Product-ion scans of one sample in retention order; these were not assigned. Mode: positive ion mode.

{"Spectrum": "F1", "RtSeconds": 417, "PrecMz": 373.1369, "ms2": {"293.1600": 100, "373.1349": 98, "123.0769": 81, "122.0691": 25, "294.1642": 25, "275.1461": 12, "124.0782": 10, "276.1513": 5, "295.1665": 5, "136.0833": 4, "96.0452": 4}}

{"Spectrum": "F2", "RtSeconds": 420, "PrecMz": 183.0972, "ms2": {"115.0531": 100, "116.0545": 15, "183.0940": 11, "140.0479": 7, "141.0560": 5, "114.0444": 4}}

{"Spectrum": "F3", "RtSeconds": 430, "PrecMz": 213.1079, "ms2": {"115.0532": 100, "140.0477": 15, "116.0555": 12, "195.0951": 6}}

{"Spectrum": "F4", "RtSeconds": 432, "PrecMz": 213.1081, "ms2": {"115.0532": 100, "140.0491": 15, "116.0557": 11, "195.0934": 5, "141.0570": 4}}

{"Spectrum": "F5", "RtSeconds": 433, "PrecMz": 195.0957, "ms2": {"115.0520": 100, "117.0412": 53, "91.0469": 19, "140.0547": 16, "116.0541": 14, "90.0288": 14, "128.0619": 13, "127.0437": 11, "94.0669": 11, "126.0716": 10, "141.0488": 9, "102.0445": 9, "110.0598": 9, "131.0498": 8, "103.0473": 7, "113.0346": 7, "121.0197": 7, "122.0536": 7, "95.0572": 7, "167.0736": 6, "107.0599": 6, "109.0479": 5, "139.0436": 5}}

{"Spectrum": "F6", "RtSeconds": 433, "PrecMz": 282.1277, "ms2": {"130.0634": 100, "131.0636": 83, "263.1260": 60, "115.0480": 56, "280.1379": 50, "99.0394": 47, "261.1550": 42, "264.1084": 41, "157.0728": 39, "107.0469": 38, "155.0871": 38, "108.0156": 37, "109.0738": 35, "154.0997": 35, "114.0287": 34, "151.0739": 34, "120.0346": 31, "133.0860": 30, "252.0925": 30, "266.1941": 28, "123.1116": 26, "253.1388": 26, "185.0692": 24, "265.1123": 24, "262.0840": 24, "267.1216": 24, "261.9656": 17, "254.1125": 15}}

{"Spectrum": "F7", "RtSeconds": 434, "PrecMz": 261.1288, "ms2": {"120.0789": 100, "103.0518": 67, "114.0545": 16, "121.0820": 10, "98.0438": 7, "104.0545": 6, "91.0492": 5}}

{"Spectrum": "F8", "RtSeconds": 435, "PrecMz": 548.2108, "ms2": {"530.2538": 100, "288.0845": 61, "531.2499": 42, "312.1332": 37, "122.0682": 34, "261.1263": 31, "120.0844": 24, "514.2096": 24, "286.0664": 23, "528.0706": 18, "532.2570": 18, "289.1185": 16, "290.1027": 14, "515.2039": 14, "284.1292": 14, "309.0993": 13, "333.0608": 13, "546.1884": 13, "125.0663": 12, "287.0572": 10, "291.0829": 10, "363.1733": 9, "375.1725": 9, "357.1522": 9, "266.1196": 9, "273.1159": 8, "315.0378": 8, "294.1223": 8}}

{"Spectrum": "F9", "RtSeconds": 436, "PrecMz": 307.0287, "ms2": {"291.1025": 100, "136.0486": 69, "305.1576": 47, "118.0319": 46, "287.1222": 44, "103.0432": 41, "132.0368": 36, "120.0620": 32, "288.0633": 28, "292.0847": 28, "229.0821": 27, "154.0638": 27, "160.0480": 26, "269.1335": 26, "270.1313": 25, "121.0342": 24, "264.1135": 23, "110.0645": 22, "114.0069": 22, "159.0849": 22, "95.9945": 21, "99.0402": 21, "102.1091": 21, "290.1018": 21, "150.0760": 21, "265.1128": 21, "274.1150": 20, "260.1155": 19}}

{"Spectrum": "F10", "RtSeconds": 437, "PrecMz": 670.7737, "ms2": {"280.1000": 100, "120.0721": 66, "261.1122": 60, "283.0984": 43, "410.1490": 42, "413.0760": 42, "668.2181": 40, "669.2156": 39, "506.1565": 35, "396.0793": 32, "418.1807": 31, "412.1401": 30, "277.0955": 30, "581.1846": 29, "393.1412": 28, "304.1346": 26, "384.1341": 26, "317.9573": 25, "379.1575": 24, "162.0567": 24, "258.0843": 24, "378.1160": 23, "527.1818": 23, "113.0734": 23, "146.0880": 23, "175.0608": 23, "301.0265": 23, "297.0905": 22}}

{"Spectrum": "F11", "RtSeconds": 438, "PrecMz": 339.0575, "ms2": {"308.0957": 100, "261.1212": 61, "280.1084": 55, "120.0785": 25, "262.1227": 25, "322.1030": 11, "123.0870": 10, "320.0844": 10, "323.1127": 10, "124.0711": 9, "337.1135": 9, "337.2062": 9, "309.1034": 9, "295.0968": 7, "116.0426": 7, "321.1161": 7, "110.9987": 7, "263.1218": 7, "296.1473": 6, "156.0612": 6, "265.0855": 6, "291.1541": 6, "260.0635": 6, "129.0464": 5, "142.0120": 5, "110.0610": 5, "122.0576": 5, "144.0017": 5}}

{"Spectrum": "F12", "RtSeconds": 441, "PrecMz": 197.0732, "ms2": {"115.0507": 100, "105.0598": 35, "91.0354": 19, "154.0650": 19, "124.0313": 17, "134.0784": 16, "153.0947": 15, "95.0071": 15, "107.0646": 15, "93.0461": 15, "100.0245": 15, "104.0402": 15, "122.0142": 15, "121.0769": 14, "136.0480": 14, "101.0457": 14, "145.0625": 13, "164.9990": 13, "128.0362": 13, "116.0782": 13, "155.1062": 13, "157.0916": 13, "99.0178": 12, "109.0923": 12, "97.0684": 11, "133.0522": 11, "152.0653": 10, "126.0504": 9}}

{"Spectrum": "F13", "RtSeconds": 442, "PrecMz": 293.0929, "ms2": {"278.0760": 100, "291.1184": 74, "277.1126": 51, "118.0504": 39, "275.0880": 35, "263.0770": 34, "150.0937": 31, "129.0612": 28, "106.0624": 27, "113.0292": 27, "120.0476": 26, "205.0788": 26, "281.0563": 26, "249.1064": 25, "276.0830": 25, "104.0482": 23, "273.2286": 22, "110.0516": 22, "133.0496": 22, "291.0272": 21, "103.0740": 21, "101.0179": 20, "146.0253": 19, "108.0472": 18, "264.0869": 18, "291.2408": 18, "182.1993": 17, "105.0492": 14}}

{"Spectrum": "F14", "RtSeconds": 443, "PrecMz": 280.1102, "ms2": {"280.1070": 100, "262.0893": 13, "154.0656": 8, "181.0732": 3, "130.0595": 2, "155.0617": 2, "263.1001": 2, "133.0520": 1, "129.0576": 1, "100.0380": 1, "118.0600": 1, "146.0521": 1, "147.0926": 1, "110.0886": 1, "120.0480": 1, "216.1459": 1, "278.1484": 1, "107.0675": 1, "116.0568": 1, "168.0708": 1, "180.0807": 1, "103.0455": 1, "122.0252": 1, "149.0717": 1, "173.0886": 1, "121.0495": 1, "94.0528": 1, "157.0693": 1}}

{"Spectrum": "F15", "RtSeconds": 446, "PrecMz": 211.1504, "ms2": {"114.0897": 100, "98.0525": 57, "97.0408": 25, "138.1305": 20, "153.0634": 15, "154.0747": 14, "125.0682": 14, "155.1575": 13, "115.0524": 10, "96.0755": 8, "109.0803": 8, "127.0801": 8, "108.0759": 6, "99.0604": 6, "112.0181": 5, "155.0690": 5, "183.1384": 4}}

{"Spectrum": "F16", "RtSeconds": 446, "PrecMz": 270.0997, "ms2": {"270.0976": 100, "106.0367": 15, "103.0519": 10, "108.0525": 7, "131.0468": 6, "107.0463": 5, "133.0460": 4, "130.0602": 3, "124.0472": 2, "252.0883": 1, "110.0317": 1, "105.0319": 1, "176.0545": 1, "116.0466": 1, "145.0406": 1, "134.0492": 1, "253.0946": 1, "119.0632": 1, "128.0429": 1, "146.0635": 1, "211.1418": 1, "132.0424": 1, "148.0632": 1, "104.0347": 1, "96.0318": 1, "109.0635": 1, "114.0955": 1, "121.0812": 1}}

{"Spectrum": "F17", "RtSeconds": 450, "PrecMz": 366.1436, "ms2": {"366.1423": 100, "348.1311": 56, "107.0462": 46, "116.1042": 35, "350.1331": 23, "98.0531": 19, "114.0509": 15, "349.1349": 14, "335.0927": 13, "307.1172": 12, "130.0618": 12, "347.1494": 12, "142.0481": 11, "331.1190": 11, "364.2404": 10, "108.0418": 9, "320.1295": 9, "298.1086": 9, "149.0419": 8, "346.1109": 7, "147.0887": 7, "364.0922": 7, "132.0424": 7, "313.0723": 7, "273.0969": 7, "303.0865": 7, "279.1157": 6, "343.1688": 6}}

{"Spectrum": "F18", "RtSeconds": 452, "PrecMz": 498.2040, "ms2": {"303.1142": 100, "498.2046": 94, "160.0730": 89, "117.0500": 65, "145.0524": 59, "271.1073": 44, "289.0956": 36, "288.0816": 32, "146.0558": 32, "466.1721": 30, "287.0913": 29, "496.1808": 28, "261.1165": 25, "277.0867": 25, "300.1259": 22, "273.0836": 22, "304.1155": 19, "452.1911": 19, "420.1651": 19, "449.1573": 18, "448.1721": 18, "482.2140": 18, "112.0641": 17, "114.0927": 17, "308.1022": 16, "290.1035": 16, "393.1185": 15, "321.1245": 14}}

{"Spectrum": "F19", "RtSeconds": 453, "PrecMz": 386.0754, "ms2": {"386.0755": 100, "313.0941": 45, "259.0082": 44, "110.0589": 29, "109.0729": 22, "314.0987": 12, "285.0932": 8, "384.1400": 8, "277.0112": 7, "130.0660": 5, "367.1305": 5, "354.0938": 5, "286.1113": 5, "260.0132": 5, "274.1066": 4, "273.1145": 4, "128.9983": 4, "368.1323": 4, "120.0499": 4, "370.1060": 4, "97.0106": 3, "111.0368": 3, "146.0545": 3, "303.1089": 3, "369.0976": 3, "243.9789": 3, "257.1010": 3, "279.0787": 3}}

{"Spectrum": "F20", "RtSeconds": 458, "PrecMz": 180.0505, "ms2": {"117.0572": 100, "104.0450": 48, "121.0119": 28, "148.0244": 19, "116.0468": 16, "110.0634": 13, "122.0129": 11, "119.0458": 10, "115.0590": 8, "163.0581": 8, "89.0334": 8, "90.0346": 8, "103.0509": 6, "105.0511": 5, "164.0477": 5, "91.0465": 5, "101.0759": 5, "107.0799": 5, "125.0016": 4, "93.0397": 4, "112.0351": 4, "131.0536": 4}}

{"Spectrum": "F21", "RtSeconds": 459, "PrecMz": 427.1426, "ms2": {"427.1382": 100, "410.1147": 64, "383.1527": 34, "299.1034": 29, "338.1273": 18, "411.1178": 15, "310.1281": 14, "384.1476": 11, "296.1118": 9, "270.1048": 8, "425.1698": 6, "377.0992": 6, "297.1240": 6, "107.0475": 5, "294.0993": 5, "300.1070": 5, "339.1411": 5, "271.1060": 5, "281.0903": 5, "280.0783": 4, "137.0243": 4, "323.1037": 4, "255.0811": 3, "278.1580": 3, "378.0976": 3, "282.0931": 3, "283.0929": 3, "298.1081": 3}}

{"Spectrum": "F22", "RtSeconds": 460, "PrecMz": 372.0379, "ms2": {"277.0023": 100, "261.0253": 19, "278.0018": 13, "96.0394": 12, "279.0010": 10, "117.0545": 6}}

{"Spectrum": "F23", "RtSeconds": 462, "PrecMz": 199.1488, "ms2": {"126.1262": 100, "100.0730": 61, "129.0997": 18, "127.1240": 8, "109.0983": 6, "102.0516": 6}}

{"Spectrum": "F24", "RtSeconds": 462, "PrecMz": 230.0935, "ms2": {"126.0356": 100, "99.0219": 16, "113.0280": 11, "127.0377": 8, "112.0207": 5, "97.0068": 5, "98.0037": 4, "144.0479": 4}}

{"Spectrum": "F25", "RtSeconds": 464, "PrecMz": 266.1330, "ms2": {"154.0643": 100, "155.0604": 47, "130.0624": 37, "117.0555": 35, "181.0765": 31, "98.0559": 27, "127.0510": 23, "103.0484": 20, "128.0509": 13, "136.0590": 11, "153.0559": 10, "118.0568": 8, "144.0454": 7, "119.0348": 6, "156.0603": 6, "145.0691": 6, "101.0565": 5, "180.0585": 5, "123.0791": 5, "122.0554": 4, "113.0366": 4, "106.0605": 4, "116.0483": 4}}

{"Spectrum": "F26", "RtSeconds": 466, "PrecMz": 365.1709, "ms2": {"147.0877": 100, "363.1405": 84, "305.1220": 54, "347.1380": 51, "345.9907": 47, "275.0718": 38, "348.1367": 34, "304.0816": 33, "91.0503": 32, "290.0978": 27, "335.1504": 19, "327.9695": 18, "289.0903": 17, "96.0389": 14, "346.9946": 14, "331.1027": 13, "98.0608": 13, "303.1202": 11, "319.0938": 11, "346.0921": 11, "121.0268": 11, "349.1157": 10, "107.0487": 10, "276.0748": 9, "132.0558": 9, "261.1136": 8, "271.0954": 8, "301.1084": 8}}

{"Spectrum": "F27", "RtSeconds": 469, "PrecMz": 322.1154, "ms2": {"100.0722": 100, "322.1201": 25, "303.0772": 14, "101.0552": 12, "304.0932": 11, "306.0981": 9, "97.0047": 7, "305.1058": 7, "320.1677": 7, "118.0775": 6, "285.1272": 6, "320.0873": 5, "113.0379": 5, "121.0580": 5, "96.0378": 4, "91.0486": 4, "275.0134": 4, "276.0771": 4}}

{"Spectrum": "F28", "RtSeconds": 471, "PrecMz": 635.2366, "ms2": {"635.2341": 100, "486.1835": 56, "487.1872": 19, "458.1894": 12, "137.0237": 11, "459.1977": 7, "112.1075": 5, "488.1895": 4, "305.1514": 4, "573.2212": 4, "427.1361": 4, "427.2873": 3, "429.1083": 3, "311.1012": 3, "132.0431": 3, "305.9991": 3, "424.1691": 3, "633.2103": 2}}

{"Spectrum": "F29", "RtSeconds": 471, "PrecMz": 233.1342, "ms2": {"116.0445": 100, "117.0496": 80, "115.0486": 60, "126.0298": 52, "104.0469": 47, "118.0548": 42, "107.0484": 38, "120.0398": 36, "130.0607": 35, "143.0729": 35, "127.0474": 29, "100.0250": 28, "119.0420": 25, "94.0620": 24, "111.0212": 24, "191.1039": 24, "101.0114": 23, "97.0252": 21, "146.0640": 21, "103.0497": 21, "121.0713": 20, "99.0050": 19, "112.0451": 18, "134.0550": 18, "144.0565": 18, "129.0533": 11, "97.9811": 9, "128.0224": 4}}

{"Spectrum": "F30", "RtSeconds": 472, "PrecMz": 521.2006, "ms2": {"311.1027": 100, "312.1134": 24, "329.0855": 15, "493.2077": 11, "135.0730": 7, "352.0869": 5, "494.2084": 5, "309.1396": 5, "307.9915": 5, "475.1957": 4}}

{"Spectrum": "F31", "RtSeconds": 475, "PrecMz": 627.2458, "ms2": {"311.1012": 100, "417.1074": 44, "372.1153": 43, "312.1174": 30, "316.1260": 24, "288.1288": 21, "314.0587": 21, "307.1104": 20, "492.1994": 19, "373.1119": 18, "283.0828": 17, "493.2030": 16, "458.1395": 14, "301.0728": 14, "418.1188": 13, "413.1336": 13, "299.1009": 11, "300.1184": 11, "265.1453": 11, "278.0965": 10, "318.0585": 10, "347.0717": 10, "163.0563": 9, "293.1208": 9, "416.1490": 9, "315.1216": 9, "343.0474": 9, "342.0746": 9}}

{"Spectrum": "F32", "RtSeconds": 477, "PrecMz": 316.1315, "ms2": {"125.0691": 100, "298.1024": 61, "120.0421": 22, "288.1321": 17, "132.0453": 16, "299.1160": 15, "118.0606": 15, "270.1264": 11, "117.0538": 9, "297.1201": 6, "94.0588": 6, "98.0531": 6, "300.1122": 6, "126.0800": 6, "282.0344": 6, "130.0636": 6, "195.0797": 5, "116.0495": 5, "283.0373": 5, "268.1114": 5, "104.0478": 4}}

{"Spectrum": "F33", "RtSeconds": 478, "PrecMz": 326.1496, "ms2": {"326.1496": 100, "134.0584": 29, "130.0657": 14, "308.1228": 8, "152.0670": 8, "266.0856": 6, "124.0723": 6, "106.0625": 3, "324.1442": 2, "122.0662": 2, "281.1351": 2, "135.0576": 2, "307.1056": 2, "309.1235": 2, "107.0652": 2, "154.0717": 2, "263.1229": 2, "267.1040": 2, "279.1308": 2, "96.0772": 2, "278.0886": 2, "265.0967": 2, "131.0694": 2, "280.1194": 1, "110.0595": 1, "141.0123": 1, "249.1057": 1, "271.1098": 1}}

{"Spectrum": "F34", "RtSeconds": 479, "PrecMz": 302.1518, "ms2": {"284.1357": 100, "130.0629": 37, "302.1487": 25, "283.1072": 21, "285.1408": 20, "256.1424": 17, "274.1498": 13, "282.1197": 12, "132.0387": 9, "114.0464": 9, "104.0475": 9, "128.0495": 8, "131.0681": 5, "103.0545": 5, "146.0635": 5, "286.1310": 4, "257.1491": 4, "125.0702": 4, "116.0541": 4, "106.0595": 4}}

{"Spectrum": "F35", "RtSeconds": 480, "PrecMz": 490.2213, "ms2": {"490.2157": 100, "137.0222": 24, "354.2040": 11, "297.1402": 8, "123.0750": 5, "298.1419": 4, "430.1927": 4, "488.1682": 3, "283.1299": 3, "138.0222": 3, "130.0760": 2, "288.1342": 2, "299.1082": 2, "194.0831": 2, "114.0907": 2, "314.1180": 2, "341.1244": 2, "277.1427": 2, "302.1460": 2, "472.1517": 2, "289.1119": 2, "195.0752": 2, "282.0919": 2, "316.1273": 1, "352.0906": 1, "269.1320": 1, "307.0465": 1, "373.1062": 1}}

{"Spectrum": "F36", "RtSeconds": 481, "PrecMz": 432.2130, "ms2": {"432.2115": 100, "296.1929": 24, "137.0222": 20, "415.1664": 10, "430.2430": 9, "282.0808": 8, "265.0807": 6, "103.0486": 6, "414.1678": 6, "417.0276": 5, "398.0440": 5, "211.1422": 5, "404.1925": 5, "331.1334": 5, "379.0742": 5, "291.1191": 5, "285.0831": 5, "276.0871": 5, "335.0350": 4, "373.1580": 4, "416.1400": 4, "316.0769": 4, "297.2005": 4, "343.1561": 4, "273.0763": 4, "293.1405": 4, "314.0890": 4, "342.1266": 4}}

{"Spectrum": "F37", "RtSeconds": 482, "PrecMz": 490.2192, "ms2": {"490.2146": 100, "137.0222": 27, "297.1448": 8, "354.2018": 5, "283.1201": 3, "138.0251": 2, "98.0590": 2, "488.1639": 2, "352.1095": 2, "337.1818": 2, "298.1176": 2, "430.1893": 2, "336.1259": 1, "304.1083": 1, "255.0865": 1, "360.0848": 1, "355.2132": 1, "268.0595": 1, "356.1034": 1, "130.0621": 1, "144.0431": 1, "100.0695": 1}}

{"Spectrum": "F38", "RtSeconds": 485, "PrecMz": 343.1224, "ms2": {"343.1229": 100, "123.0767": 59, "156.0600": 20, "341.1308": 19, "130.0597": 16, "160.0733": 12, "122.0733": 10, "312.0410": 9, "144.0386": 8, "323.1064": 8, "324.0856": 7, "117.0604": 6, "135.0593": 6, "284.0489": 6, "97.0561": 6, "145.0544": 5, "325.0878": 5, "268.1295": 4, "299.1107": 4, "124.0788": 4, "109.0619": 4, "155.0882": 4, "249.0510": 4, "292.1064": 3, "297.1351": 3, "101.0085": 3, "110.0606": 3, "279.0988": 3}}

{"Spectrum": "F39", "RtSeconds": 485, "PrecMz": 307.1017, "ms2": {"289.0946": 100, "290.1005": 18, "271.0850": 9, "274.0690": 5}}

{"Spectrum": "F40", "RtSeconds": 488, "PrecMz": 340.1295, "ms2": {"340.1273": 100, "134.0588": 36, "152.0719": 9, "144.0451": 8, "106.0662": 7, "323.0909": 6, "96.0772": 5, "124.0746": 5, "322.1146": 4, "116.0449": 4, "94.0629": 3, "114.0061": 3, "123.0793": 3, "338.1326": 3, "98.0110": 3, "95.0258": 3, "320.1160": 2, "117.0693": 2, "145.0406": 2, "120.0446": 2, "292.0883": 2, "313.1263": 2, "321.1413": 2, "123.0168": 2, "131.0135": 2, "131.0705": 2, "324.1347": 2, "254.9268": 2}}

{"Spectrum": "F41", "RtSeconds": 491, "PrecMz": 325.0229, "ms2": {"292.9967": 100, "277.9714": 53, "274.9844": 36, "259.9618": 22, "293.9970": 16, "294.9937": 15, "278.9710": 7, "323.1433": 6, "279.9688": 5, "260.9720": 5, "275.9919": 5, "276.9825": 5, "102.9621": 4}}

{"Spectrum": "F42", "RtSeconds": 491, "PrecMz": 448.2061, "ms2": {"448.2044": 100, "282.1786": 16, "312.1913": 9, "283.1779": 3, "137.0161": 3, "167.0317": 2, "112.1166": 2, "313.1895": 2, "429.1493": 2, "431.1790": 2, "430.1736": 2, "295.1639": 2, "446.1699": 2, "428.1531": 1, "446.3013": 1, "351.0797": 1, "146.1678": 1, "383.1034": 1, "168.0325": 1, "402.0885": 1, "307.0885": 1, "388.1595": 1, "403.1407": 1, "339.1349": 1, "104.0557": 1, "109.0279": 1, "287.0257": 1, "111.0698": 1}}

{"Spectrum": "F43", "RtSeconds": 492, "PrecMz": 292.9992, "ms2": {"275.0940": 100, "276.0934": 38, "274.0966": 21, "249.1295": 13, "277.1037": 13, "259.9686": 13, "260.0526": 12, "273.0994": 11, "115.0466": 10, "274.9894": 10, "143.0560": 10, "278.0602": 8, "292.9949": 7, "291.1328": 7, "169.0780": 6, "256.1566": 6, "99.0280": 6, "103.0661": 5, "170.0713": 5, "262.1164": 5, "233.0625": 5, "268.1040": 5, "121.0298": 5, "112.9996": 5, "279.9815": 5, "133.0393": 5, "181.0827": 5, "109.0615": 5}}

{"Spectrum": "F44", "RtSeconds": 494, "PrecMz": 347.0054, "ms2": {"314.9718": 100, "299.9610": 68, "120.0442": 34, "345.1335": 30, "303.1299": 21, "331.9748": 19, "315.9911": 17, "266.0796": 16, "118.0661": 14, "295.0780": 12, "304.1273": 11, "153.0668": 10, "282.1039": 10, "136.0709": 10, "316.9736": 10, "327.1203": 10, "284.1129": 9, "91.0592": 8, "107.0806": 8, "331.1178": 8, "96.0714": 7, "284.9690": 7, "329.1576": 7, "286.1261": 7, "301.9434": 7, "328.1461": 7, "157.0630": 6, "271.0925": 6}}

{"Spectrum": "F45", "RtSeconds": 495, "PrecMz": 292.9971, "ms2": {"275.0910": 100, "277.0599": 38, "274.9900": 26, "105.0509": 23, "274.0997": 18, "98.0544": 17, "130.0879": 17, "116.0457": 17, "276.1029": 15, "191.0779": 11, "277.9879": 11, "95.9967": 11, "114.0884": 10, "243.9811": 10, "278.0580": 9, "154.9649": 9, "129.0556": 9, "98.9924": 9, "273.1258": 9, "283.1245": 9, "250.0625": 8, "109.0744": 8, "265.0885": 8, "291.1102": 8, "158.0845": 8, "115.0729": 8, "109.0295": 8, "113.0002": 7}}

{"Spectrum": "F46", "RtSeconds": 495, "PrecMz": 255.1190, "ms2": {"115.0528": 100, "154.0646": 39, "110.0354": 22, "116.0549": 21, "128.0446": 19, "155.0587": 18, "140.0484": 16, "223.0816": 12, "181.0713": 8, "195.0900": 7, "104.0434": 6, "167.0707": 5, "117.0495": 5, "224.0872": 4, "129.0518": 4, "135.0707": 4, "120.0428": 4}}

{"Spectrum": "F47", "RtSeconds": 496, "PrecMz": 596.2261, "ms2": {"534.2234": 100, "535.2244": 44, "137.0238": 14, "112.1098": 7, "324.1242": 6, "536.2322": 6, "398.2165": 5, "121.0308": 5, "306.1083": 5, "399.1984": 5, "578.1895": 4}}

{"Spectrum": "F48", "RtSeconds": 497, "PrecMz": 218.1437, "ms2": {"150.0777": 100, "106.0384": 52, "133.0503": 49, "108.0527": 35, "162.0763": 25, "123.0639": 17, "103.0513": 11, "134.0505": 7, "130.0623": 7, "151.0736": 6, "107.0486": 5, "109.0531": 5}}

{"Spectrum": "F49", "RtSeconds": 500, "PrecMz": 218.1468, "ms2": {"150.0776": 100, "106.0380": 44, "133.0495": 42, "162.0775": 25, "108.0519": 22, "123.0648": 12, "151.0772": 8, "107.0426": 4, "134.0520": 4}}

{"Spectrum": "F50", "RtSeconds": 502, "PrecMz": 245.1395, "ms2": {"120.0793": 100, "103.0514": 75, "98.0532": 22, "154.0755": 17, "121.0809": 12, "104.0552": 7, "105.0684": 7, "91.0503": 5, "125.0698": 5, "153.0678": 5, "97.0416": 5, "137.0705": 4}}

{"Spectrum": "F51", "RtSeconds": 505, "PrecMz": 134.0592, "ms2": {"105.0304": 100, "106.0605": 82, "134.0608": 12, "112.5978": 5, "109.8083": 4}}

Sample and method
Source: Paracoccus homiensis
MS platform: micrOTOF-Q II
Run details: medium: A1 liquid medium; extract: ethyl acetate; material: bacterial culture extract; method: C18 reverse phase, ESI positive, micrOTOF-Q II; insecticidal activity class: C
Dataset: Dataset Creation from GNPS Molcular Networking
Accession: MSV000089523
